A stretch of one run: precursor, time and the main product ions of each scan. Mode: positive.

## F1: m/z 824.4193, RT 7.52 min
**Strong** 321.1093 423.1733 585.2411 705.3345
**Medium** 199.0760 359.1333 423.1905 451.1582 483.1705 483.1987 603.2590 687.3246 705.3105 824.4250

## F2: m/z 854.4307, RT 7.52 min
**Strong** 351.1205
**Medium** 319.0948 453.1935
**Weak** 291.1047 323.1295 421.1560 421.1744 557.2365 583.2251 717.3018 717.3169 735.2795 808.5730 854.4281

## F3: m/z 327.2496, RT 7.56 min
**Strong** 98.9843 327.2504
**Medium** 133.0936 149.0905 152.0551 174.9926 251.0432
**Weak** 77.0401 95.0880 107.0890 109.0979 134.1037

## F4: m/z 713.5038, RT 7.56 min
**Strong** 713.5038
**Medium** 210.1513 654.4214 654.4524
**Weak** 196.1359 214.1445 228.1618 228.1682 298.2718 324.2760 324.2904 373.1942 541.3533 678.4943

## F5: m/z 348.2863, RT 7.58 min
**Strong** 133.0639 348.2817
**Medium** 107.0476 163.0742
**Weak** 79.0568 98.9845 105.0712 105.0795 121.0642 131.0757 145.0638 147.0824 181.0823 181.0937

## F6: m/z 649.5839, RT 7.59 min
**Strong** 324.2911
**Medium** 307.2647 325.2930 639.3892
**Weak** 123.1188 308.2632

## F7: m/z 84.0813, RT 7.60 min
**Strong** 42.0357
**Medium** 41.0414
**Weak** 43.0559 57.9373

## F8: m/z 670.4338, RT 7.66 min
**Strong** 346.2731 347.2728 635.4529
**Medium** 245.2274 263.2339 280.2590 298.2782
**Weak** 95.0853 151.1481

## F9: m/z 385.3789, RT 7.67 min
**Strong** 60.0849 165.1668
**Medium** 81.0676 88.0787 170.1577 308.2958
**Weak** 69.0728

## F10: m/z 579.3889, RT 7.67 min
**Strong** 435.2834 579.3831
**Medium** 185.1339 255.2088
**Weak** 119.0836 161.1283 255.2306

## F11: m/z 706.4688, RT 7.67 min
**Strong** 259.1706 339.2461 381.3036 409.2043 706.4749
**Medium** 381.2793
**Weak** 73.0352 95.0949 133.1012 163.0759 205.1092 324.3018 383.2974 661.4542

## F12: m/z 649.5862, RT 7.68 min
**Strong** 324.2893
**Medium** 307.2627 308.2923
**Weak** 177.0590 177.1614 289.2571 320.2576 325.2909 326.3015 437.3516 455.3531

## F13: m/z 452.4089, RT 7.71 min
**Strong** 392.3854 452.4058
**Medium** 360.3611
**Weak** 80.0500 95.0851 304.2993

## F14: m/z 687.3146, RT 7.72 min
**Strong** 451.1505 483.1768
**Medium** 137.0618 280.2593 322.1191 346.2656 419.1367
**Weak** 161.0579 199.0760 326.2870 359.1161 391.1284 423.1588 451.1799

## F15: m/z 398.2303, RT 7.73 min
**Strong** 149.0244 398.2338
**Weak** 80.0493 100.1082 195.0630 268.0906 293.1785

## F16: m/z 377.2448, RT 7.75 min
**Strong** 80.0488 219.2115 360.2074
**Medium** 81.0719 107.0818 217.0954 260.1309 262.0999 262.1103 342.2058 359.3117 360.2293 377.2461
**Weak** 95.0843

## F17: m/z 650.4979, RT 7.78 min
**Strong** 650.4929
**Weak** 100.1133 133.0851 151.1144 159.1134 165.1615 309.2357 324.2815 541.2529

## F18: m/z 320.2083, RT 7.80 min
**Strong** 121.0119 285.1676
**Medium** 119.0023 203.0882
**Weak** 104.9825

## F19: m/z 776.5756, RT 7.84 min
**Strong** 776.5716
**Medium** 133.0849 758.5535
**Weak** 71.0845 89.0610 165.0850 177.1190 358.3657

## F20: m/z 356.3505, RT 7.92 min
**Strong** 338.3379
**Medium** 100.0747 356.3490
**Weak** 86.0610 91.0564

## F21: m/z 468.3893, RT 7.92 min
**Strong** 283.1748 468.3845
**Medium** 89.0608 133.0859 177.1123
**Weak** 45.0365 71.0872 83.0870 195.1188 239.1699 451.3540

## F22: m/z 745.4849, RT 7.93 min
**Strong** 502.2986 700.4689
**Medium** 199.1804 682.4931 728.4395 728.4644 728.4763
**Weak** 691.5448 727.5535

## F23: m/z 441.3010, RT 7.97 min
**Strong** 167.0695 441.2973
**Medium** 113.0235 341.2127
**Weak** 69.0715 131.0849 159.1121 187.1522 201.1663 223.1298 341.1990 360.2678 423.2866 424.3243

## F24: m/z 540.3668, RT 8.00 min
**Strong** 228.2324
**Weak** 163.1019

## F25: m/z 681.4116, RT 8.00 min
**Strong** 681.4062
**Medium** 381.3849 645.6075
**Weak** 165.1111 194.1130 284.3088 352.2511 527.3090 561.3707 627.6202 645.6295 645.6743 663.6365 663.6550

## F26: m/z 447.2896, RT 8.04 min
**Strong** 187.0728
**Medium** 122.0958 147.1148 223.1049 429.3237
**Weak** 102.1271 133.0671

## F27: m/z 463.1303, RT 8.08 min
**Strong** 207.0324 281.0492
**Medium** 223.0626 266.9994 297.0859 355.0699
**Weak** 73.0481 149.0463 248.9906 265.0206 371.0993

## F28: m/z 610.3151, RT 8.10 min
**Strong** 80.0501 119.0849
**Medium** 73.0468 133.0663 221.0836 266.9970 281.0467 355.0754 400.9805 531.2380 531.2706 531.3015 564.4140 610.3071

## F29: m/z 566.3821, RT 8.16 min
**Strong** 254.2464
**Medium** 219.2096 566.3848
**Weak** 83.0870 95.0844 97.0658 107.0495 127.1096 128.1046 135.1181 163.0751 163.1444 237.2230 295.2617

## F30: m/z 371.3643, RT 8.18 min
**Strong** 266.9977
**Medium** 46.0673 73.0482 117.1038 250.9643 281.0426 308.2899 326.3125 355.0774
**Weak** 67.0580 165.0907 183.1445 291.2665 355.0570

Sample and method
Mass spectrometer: TripleTOF 5600
Sample: run type: pooled QC; method: positive mode, TripleTOF 5600
Project: Nitrogen deposition soil samples
Accession: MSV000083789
